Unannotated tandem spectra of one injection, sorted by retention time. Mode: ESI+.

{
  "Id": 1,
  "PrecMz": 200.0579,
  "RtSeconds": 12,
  "mz_values": [54.985, 56.964, 71.949, 98.970, 116.979, 139.993, 158.987, 159.023],
  "intensity_values": [6, 3, 4, 100, 4, 16, 11, 8]
}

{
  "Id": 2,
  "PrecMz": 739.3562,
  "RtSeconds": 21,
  "mz_values": [155.070, 217.108, 389.180, 433.211, 461.175, 461.193, 603.224, 621.219, 649.309, 739.364],
  "intensity_values": [22, 29, 20, 25, 19, 37, 16, 45, 32, 100]
}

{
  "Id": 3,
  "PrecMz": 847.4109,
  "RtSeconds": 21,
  "mz_values": [173.083, 217.108, 389.177, 433.206, 434.212, 532.251, 605.277, 649.304, 841.719, 847.419],
  "intensity_values": [9, 15, 31, 19, 10, 12, 10, 12, 13, 100]
}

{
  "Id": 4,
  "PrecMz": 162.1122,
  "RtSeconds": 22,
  "mz_values": [57.032, 58.064, 59.071, 60.080, 85.024, 102.087, 103.034, 145.030],
  "intensity_values": [14, 19, 9, 54, 71, 48, 100, 4]
}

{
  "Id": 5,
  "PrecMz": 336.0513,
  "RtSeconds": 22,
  "mz_values": [71.039, 88.064, 172.852, 177.043, 220.031, 230.040, 258.036, 283.066, 286.024, 302.116],
  "intensity_values": [12, 16, 6, 100, 10, 13, 21, 11, 34, 21]
}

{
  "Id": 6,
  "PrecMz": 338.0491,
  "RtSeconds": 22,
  "mz_values": [80.950, 112.897, 114.896, 156.885, 162.051, 172.852, 174.849, 177.048, 179.039, 220.030],
  "intensity_values": [31, 98, 40, 38, 48, 30, 80, 90, 86, 100]
}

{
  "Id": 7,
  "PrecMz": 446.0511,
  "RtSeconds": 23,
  "mz_values": [112.895, 200.067, 260.764, 270.827, 281.903, 309.923, 318.724, 326.989, 392.653, 407.948],
  "intensity_values": [100, 39, 17, 15, 14, 17, 32, 15, 66, 16]
}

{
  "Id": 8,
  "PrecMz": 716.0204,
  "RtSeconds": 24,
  "mz_values": [112.895, 136.939, 234.918, 292.878, 294.873, 308.853, 316.919, 535.806, 564.751, 617.828],
  "intensity_values": [44, 58, 44, 100, 54, 34, 35, 47, 37, 37]
}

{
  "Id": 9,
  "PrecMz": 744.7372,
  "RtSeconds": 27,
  "mz_values": [218.943, 292.873, 294.875, 300.948, 316.923, 466.780, 548.786, 646.764, 646.921, 744.741],
  "intensity_values": [25, 34, 40, 25, 36, 35, 32, 30, 32, 100]
}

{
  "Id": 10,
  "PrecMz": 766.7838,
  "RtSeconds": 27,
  "mz_values": [292.876, 308.849, 316.919, 332.892, 472.855, 488.829, 570.828, 586.801, 668.802, 766.783],
  "intensity_values": [71, 41, 27, 20, 41, 60, 60, 50, 42, 100]
}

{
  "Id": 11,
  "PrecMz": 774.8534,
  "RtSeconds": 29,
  "mz_values": [218.945, 300.942, 316.917, 480.927, 496.898, 578.908, 594.871, 616.794, 676.894, 774.861],
  "intensity_values": [30, 39, 77, 35, 100, 93, 50, 30, 49, 79]
}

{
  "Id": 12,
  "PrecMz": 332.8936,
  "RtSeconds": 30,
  "mz_values": [136.941, 234.918, 272.946, 332.896],
  "intensity_values": [100, 63, 3, 16]
}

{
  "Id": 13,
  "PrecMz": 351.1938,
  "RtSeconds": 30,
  "mz_values": [136.939, 186.994, 252.918, 253.083, 268.997, 269.078, 307.190, 333.180, 334.218, 351.193],
  "intensity_values": [6, 7, 6, 3, 7, 5, 2, 2, 6, 100]
}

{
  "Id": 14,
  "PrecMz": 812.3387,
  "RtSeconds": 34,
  "mz_values": [425.136, 426.140],
  "intensity_values": [100, 99]
}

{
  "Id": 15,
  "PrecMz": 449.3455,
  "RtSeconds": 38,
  "mz_values": [73.077, 74.098, 209.128, 331.043, 376.259, 376.288, 431.314, 432.273, 432.314, 449.347],
  "intensity_values": [1, 14, 2, 1, 29, 1, 6, 2, 6, 100]
}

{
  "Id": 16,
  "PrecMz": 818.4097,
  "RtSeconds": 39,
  "mz_values": [119.086, 135.080, 281.137, 295.116, 387.179, 404.208, 415.211, 432.237, 818.409],
  "intensity_values": [10, 2, 5, 2, 24, 13, 100, 49, 23]
}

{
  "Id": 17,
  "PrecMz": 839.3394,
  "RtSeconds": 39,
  "mz_values": [425.135, 453.167, 839.334],
  "intensity_values": [29, 100, 13]
}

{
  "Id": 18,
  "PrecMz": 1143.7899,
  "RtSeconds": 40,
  "mz_values": [376.259, 393.286, 751.511, 768.537, 1143.788],
  "intensity_values": [54, 100, 29, 79, 19]
}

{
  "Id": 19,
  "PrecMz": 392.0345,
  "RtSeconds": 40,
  "mz_values": [195.037, 226.056, 260.934, 270.056, 271.938, 288.074, 331.057, 332.048, 374.243, 376.259],
  "intensity_values": [18, 25, 21, 27, 19, 44, 42, 100, 32, 86]
}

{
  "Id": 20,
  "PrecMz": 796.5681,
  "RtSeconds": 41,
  "mz_values": [376.262, 421.318, 796.573],
  "intensity_values": [38, 100, 10]
}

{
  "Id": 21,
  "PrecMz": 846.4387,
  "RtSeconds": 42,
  "mz_values": [119.086, 135.080, 281.139, 415.212, 432.238, 846.441],
  "intensity_values": [10, 3, 6, 100, 54, 24]
}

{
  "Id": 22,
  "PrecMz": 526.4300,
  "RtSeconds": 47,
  "mz_values": [133.089, 249.187, 327.202, 363.252, 381.259, 455.340, 473.361, 491.370, 509.386, 526.427],
  "intensity_values": [9, 10, 43, 8, 14, 12, 17, 32, 38, 100]
}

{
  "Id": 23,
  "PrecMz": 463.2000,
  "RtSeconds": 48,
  "mz_values": [59.063, 88.078, 329.252, 376.258, 399.328, 407.107, 409.309, 427.318, 445.337, 463.197],
  "intensity_values": [43, 5, 7, 48, 8, 6, 8, 8, 21, 100]
}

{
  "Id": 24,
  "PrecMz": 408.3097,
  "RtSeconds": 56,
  "mz_values": [149.022, 285.273, 331.270, 345.274, 355.260, 355.283, 373.274, 391.280, 391.345, 408.306],
  "intensity_values": [26, 16, 29, 19, 21, 35, 41, 22, 24, 100]
}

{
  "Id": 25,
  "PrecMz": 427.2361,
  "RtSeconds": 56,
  "mz_values": [59.063, 232.996, 262.983, 331.047, 341.037, 363.317, 391.316, 409.294, 409.335, 427.235],
  "intensity_values": [31, 9, 1, 3, 2, 5, 7, 2, 5, 100]
}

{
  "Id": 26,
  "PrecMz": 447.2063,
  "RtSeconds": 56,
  "mz_values": [98.985, 165.032, 195.034, 318.925, 319.933, 353.196, 365.133, 429.335, 429.895, 447.204],
  "intensity_values": [13, 15, 13, 13, 14, 13, 19, 30, 46, 100]
}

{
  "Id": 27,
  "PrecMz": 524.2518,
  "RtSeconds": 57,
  "mz_values": [331.130, 377.087, 387.195, 395.101, 433.152, 450.151, 451.163, 507.230, 507.375, 524.246],
  "intensity_values": [14, 5, 9, 18, 9, 4, 100, 6, 3, 8]
}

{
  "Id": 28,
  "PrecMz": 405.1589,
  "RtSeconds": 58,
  "mz_values": [59.062, 119.029, 175.013, 293.034, 347.158, 349.096, 360.968, 388.191, 388.246, 405.162],
  "intensity_values": [16, 13, 13, 29, 43, 100, 14, 32, 21, 50]
}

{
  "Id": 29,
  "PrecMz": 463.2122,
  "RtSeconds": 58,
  "mz_values": [59.063, 342.007, 376.261, 381.112, 399.328, 445.344, 446.285, 463.208],
  "intensity_values": [46, 5, 7, 2, 11, 5, 3, 100]
}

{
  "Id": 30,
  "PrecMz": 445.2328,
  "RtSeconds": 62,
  "mz_values": [59.063, 202.965, 220.973, 324.973, 385.215, 445.235],
  "intensity_values": [41, 1, 5, 2, 4, 100]
}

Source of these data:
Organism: Homo sapiens
Study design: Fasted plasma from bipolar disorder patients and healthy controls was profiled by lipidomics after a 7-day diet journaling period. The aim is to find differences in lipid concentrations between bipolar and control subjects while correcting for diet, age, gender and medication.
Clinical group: healthy control
Material: fasted plasma
Method: positive mode QTOF
Study: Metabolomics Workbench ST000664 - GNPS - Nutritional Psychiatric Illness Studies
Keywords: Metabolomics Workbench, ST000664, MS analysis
